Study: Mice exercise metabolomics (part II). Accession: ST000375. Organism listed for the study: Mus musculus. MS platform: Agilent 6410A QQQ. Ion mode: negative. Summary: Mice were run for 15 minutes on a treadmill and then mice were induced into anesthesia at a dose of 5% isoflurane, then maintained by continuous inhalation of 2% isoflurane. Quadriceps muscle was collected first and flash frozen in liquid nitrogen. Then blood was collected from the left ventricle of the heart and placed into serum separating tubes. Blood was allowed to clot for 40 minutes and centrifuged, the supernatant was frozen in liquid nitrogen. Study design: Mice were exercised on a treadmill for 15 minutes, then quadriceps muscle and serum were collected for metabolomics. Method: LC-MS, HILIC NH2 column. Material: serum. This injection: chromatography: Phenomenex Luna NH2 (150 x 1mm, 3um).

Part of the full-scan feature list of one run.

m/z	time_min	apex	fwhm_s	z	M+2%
194.908	8.17	1.5e3	44	-	-
209.069	8.21	9.5e2	21	-	-
136.894	8.21	7.6e2	11	-	-
386.822	8.21	6.9e2	13	-	-
336.896	8.22	8.6e2	27	-	-
331.100	8.22	7.7e2	7	-	-
185.155	8.22	6.9e2	16	-	-
274.053	8.26	1.9e3	52	-	-
330.920	8.26	1.8e3	22	-	-
332.914	8.26	8.8e2	15	-	-
265.148	8.26	8.5e2	44	-	-
330.080	8.26	8.4e2	21	-	-
262.064	8.27	9.3e2	11	-	-
388.138	8.27	7.2e2	9	-	-
331.105	8.29	7.7e2	31	-	-
339.037	8.32	1.2e3	8	-	-
177.041	8.32	1.1e3	42	-	-
347.093	8.34	8.6e2	11	-	-
344.980	8.34	6.6e2	30	-	-
334.149	8.36	9.0e2	83	-	-
394.976	8.36	8.9e2	98	-	-
288.910	8.37	1.7e3	55	-	-
136.892	8.37	9.9e2	5	-	-
274.054	8.41	2.0e3	28	-	-
330.085	8.41	8.3e2	12	-	-
544.965	8.41	8.3e2	48	-	-
276.049	8.41	7.5e2	6	-	-
209.934	8.42	1.2e3	47	-	-
235.182	8.42	1.2e3	47	-	-
329.092	8.42	9.3e2	26	-	-
271.161	8.42	9.0e2	12	-	-
233.925	8.42	8.9e2	27	-	-
352.859	8.42	7.6e2	53	-	-
280.983	8.44	1.1e3	28	-	-
345.093	8.46	1.2e3	9	-	-
214.145	8.46	8.5e2	13	-	-
341.032	8.46	7.1e2	29	-	-
233.003	8.47	6.6e2	15	-	-
230.988	8.49	1.7e3	36	-	-
194.989	8.49	8.0e2	19	-	-
